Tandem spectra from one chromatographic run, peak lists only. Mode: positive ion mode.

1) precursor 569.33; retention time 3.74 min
54.70  226 | 123.01  204 | 183.11  619 | 280.18  186 | 283.13  372 | 307.20  197 | 323.19  193 | 367.24  233 | 383.22  741 | 424.22  294 | 438.22  211 | 483.24  999 | 484.26  483 | 569.33  974

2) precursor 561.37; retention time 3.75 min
102.09  259 | 112.05  172 | 132.09  204 | 144.10  246 | 150.07  172 | 168.13  172 | 201.12  390 | 208.97  179 | 243.13  999 | 319.22  294 | 360.38  188 | 361.24  191 | 401.24  182 | 430.60  188

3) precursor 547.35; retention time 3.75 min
100.04  107 | 102.09  473 | 103.10  141 | 140.07  119 | 144.10  419 | 145.11  177 | 169.09  141 | 185.12  114 | 187.11  164 | 201.12  999 | 202.13  249 | 243.13  487 | 244.14  144 | 305.22  173

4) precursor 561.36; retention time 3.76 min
102.09  151 | 144.10  317 | 154.08  132 | 171.07  120 | 201.12  999 | 202.13  169 | 243.13  567 | 244.14  282 | 319.23  311 | 321.24  108 | 386.47  115 | 402.24  136 | 443.25  115 | 561.37  218

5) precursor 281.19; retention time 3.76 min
100.04  412 | 101.02  230 | 102.09  999 | 103.09  280 | 110.07  225 | 112.05  247 | 115.88  225 | 121.07  264 | 121.42  293 | 130.98  221 | 144.10  446 | 145.11  412 | 165.10  298 | 201.12  731

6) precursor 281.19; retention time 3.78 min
100.04  275 | 102.09  999 | 103.09  56 | 112.04  42 | 119.12  48 | 137.11  86 | 138.09  104 | 140.07  41 | 144.10  143 | 154.09  129 | 165.10  115 | 168.10  52 | 184.10  36 | 201.12  206

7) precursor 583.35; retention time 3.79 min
179.12  57 | 183.11  239 | 223.11  84 | 283.13  208 | 294.14  66 | 323.21  88 | 324.20  59 | 383.23  216 | 384.23  48 | 423.22  87 | 483.24  346 | 484.24  67 | 523.32  78 | 583.34  999

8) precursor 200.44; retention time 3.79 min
98.97  999 | 102.09  429 | 124.00  392 | 137.98  301 | 138.96  406 | 139.95  319 | 151.01  383 | 152.99  370 | 156.00  488 | 156.97  329 | 163.02  333 | 165.03  442 | 176.98  429 | 183.04  511

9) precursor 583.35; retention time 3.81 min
182.10  59 | 183.11  160 | 223.11  75 | 266.16  59 | 283.12  176 | 323.21  56 | 383.23  223 | 423.22  105 | 425.21  58 | 465.23  64 | 483.24  367 | 484.24  83 | 523.32  72 | 583.34  999

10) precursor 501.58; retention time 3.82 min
127.04  352 | 135.06  340 | 143.12  999 | 145.09  460 | 156.07  312 | 171.08  653 | 301.15  318 | 329.65  340 | 334.86  307 | 343.15  324 | 363.69  301 | 377.12  414 | 402.11  318 | 432.83  301

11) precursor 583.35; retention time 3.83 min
129.85  331 | 183.11  609 | 184.11  283 | 252.13  310 | 279.22  305 | 283.13  385 | 308.22  358 | 383.22  742 | 391.83  294 | 427.26  305 | 443.05  310 | 483.24  299 | 534.76  320 | 583.35  999

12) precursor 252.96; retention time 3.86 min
123.24  249 | 180.92  253 | 198.93  760 | 199.92  253 | 208.43  272 | 216.94  319 | 216.97  249 | 217.93  342 | 217.97  244 | 218.93  366 | 230.93  267 | 234.95  999 | 236.94  328 | 240.93  249

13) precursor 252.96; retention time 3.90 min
124.55  242 | 158.93  218 | 184.93  274 | 198.93  999 | 198.96  218 | 200.94  270 | 213.92  209 | 216.94  692 | 217.96  260 | 218.92  218 | 234.95  837 | 236.95  260 | 241.93  260 | 252.97  232

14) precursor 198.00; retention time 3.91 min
120.96  463 | 134.94  258 | 137.20  273 | 138.96  515 | 139.01  273 | 139.95  447 | 140.96  458 | 156.96  999 | 158.97  494 | 162.93  247 | 168.96  289 | 174.98  594 | 175.96  263 | 186.93  247

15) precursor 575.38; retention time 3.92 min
100.04  90 | 102.09  262 | 137.10  83 | 138.09  154 | 158.12  189 | 165.10  174 | 168.10  125 | 183.11  79 | 201.12  999 | 202.12  113 | 257.15  326 | 258.15  163 | 319.23  89 | 401.24  115

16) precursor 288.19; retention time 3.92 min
55.53  176 | 100.05  185 | 102.09  999 | 112.04  182 | 122.01  176 | 122.10  191 | 137.11  262 | 138.09  245 | 140.08  179 | 154.09  173 | 165.11  164 | 168.11  239 | 180.93  170 | 201.12  250

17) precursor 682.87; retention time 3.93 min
113.07  276 | 143.08  525 | 150.74  281 | 171.08  973 | 185.09  323 | 270.15  999 | 307.17  286 | 325.15  286 | 408.85  297 | 442.24  297 | 443.26  364 | 509.27  317 | 517.24  307 | 597.32  354

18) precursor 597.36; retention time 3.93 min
72.95  268 | 148.45  287 | 177.10  236 | 206.09  282 | 223.11  250 | 239.09  236 | 265.78  245 | 297.14  402 | 348.00  254 | 397.29  305 | 497.26  476 | 510.15  278 | 523.33  314 | 597.35  999

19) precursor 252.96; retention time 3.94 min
138.96  193 | 146.37  225 | 168.92  185 | 180.92  257 | 184.68  193 | 196.96  196 | 198.93  639 | 199.92  171 | 203.92  189 | 204.42  185 | 208.92  182 | 216.94  467 | 234.95  999 | 235.94  178

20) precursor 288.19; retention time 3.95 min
100.44  212 | 102.09  999 | 112.04  407 | 124.97  223 | 137.03  261 | 154.09  317 | 158.11  254 | 173.94  191 | 193.16  188 | 201.12  376 | 211.94  198 | 252.93  188 | 256.95  209 | 272.88  202

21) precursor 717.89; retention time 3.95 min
60.47  438 | 99.95  459 | 143.08  766 | 171.08  999 | 172.08  622 | 270.15  595 | 341.18  684 | 370.18  500 | 413.27  479 | 425.22  506 | 426.21  581 | 442.24  759 | 469.25  664 | 597.31  506

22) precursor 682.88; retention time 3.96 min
67.10  560 | 143.03  538 | 143.12  659 | 171.07  999 | 226.62  549 | 228.15  615 | 242.16  659 | 270.15  856 | 465.07  593 | 466.12  637 | 481.27  604 | 518.73  560 | 552.24  549 | 553.75  615

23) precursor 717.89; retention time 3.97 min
143.08  336 | 171.08  999 | 242.15  318 | 255.15  224 | 270.15  264 | 299.14  216 | 312.17  205 | 341.18  260 | 370.20  193 | 425.21  401 | 426.21  164 | 441.25  341 | 470.24  177 | 597.82  279

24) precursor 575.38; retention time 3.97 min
63.41  372 | 74.47  379 | 128.04  393 | 137.11  379 | 142.08  400 | 194.22  407 | 201.12  999 | 257.15  875 | 319.24  372 | 330.20  407 | 438.25  413 | 442.33  365 | 496.86  420 | 508.82  379

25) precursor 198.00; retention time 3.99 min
57.02  222 | 58.03  218 | 88.91  231 | 99.71  222 | 118.94  206 | 120.95  512 | 122.95  332 | 138.95  999 | 140.56  231 | 140.96  378 | 156.96  479 | 158.97  231 | 174.97  730 | 176.98  285

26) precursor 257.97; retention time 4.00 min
70.62  367 | 74.46  419 | 160.99  404 | 161.08  375 | 163.93  345 | 174.94  367 | 175.05  345 | 183.93  397 | 193.40  367 | 198.93  543 | 216.93  676 | 222.94  338 | 234.94  999 | 240.94  375

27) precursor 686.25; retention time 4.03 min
100.04  247 | 168.10  999 | 247.18  326 | 289.01  287 | 309.99  310 | 353.01  350 | 357.02  275 | 369.06  318 | 373.03  418 | 418.75  231 | 441.23  271 | 568.13  243 | 569.14  251 | 668.49  279

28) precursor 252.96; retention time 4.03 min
120.09  202 | 153.49  226 | 198.92  428 | 200.85  206 | 200.92  226 | 212.92  416 | 213.92  210 | 216.93  539 | 218.94  266 | 229.91  214 | 232.94  218 | 234.94  999 | 235.95  230 | 236.94  591

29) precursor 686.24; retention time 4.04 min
68.49  306 | 89.94  231 | 106.81  251 | 117.52  219 | 168.10  999 | 172.09  219 | 226.15  223 | 294.02  259 | 352.01  298 | 355.03  294 | 369.03  231 | 421.30  215 | 476.25  235 | 504.30  235

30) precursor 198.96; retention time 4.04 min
59.66  522 | 103.27  449 | 107.62  559 | 116.93  449 | 120.95  907 | 134.95  504 | 138.95  999 | 138.96  568 | 139.00  458 | 140.96  578 | 156.96  917 | 157.96  651 | 174.98  687 | 175.97  742

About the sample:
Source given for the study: Actinomyces
MS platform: maXis
Data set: ICBG Stuffs Upload
Accession: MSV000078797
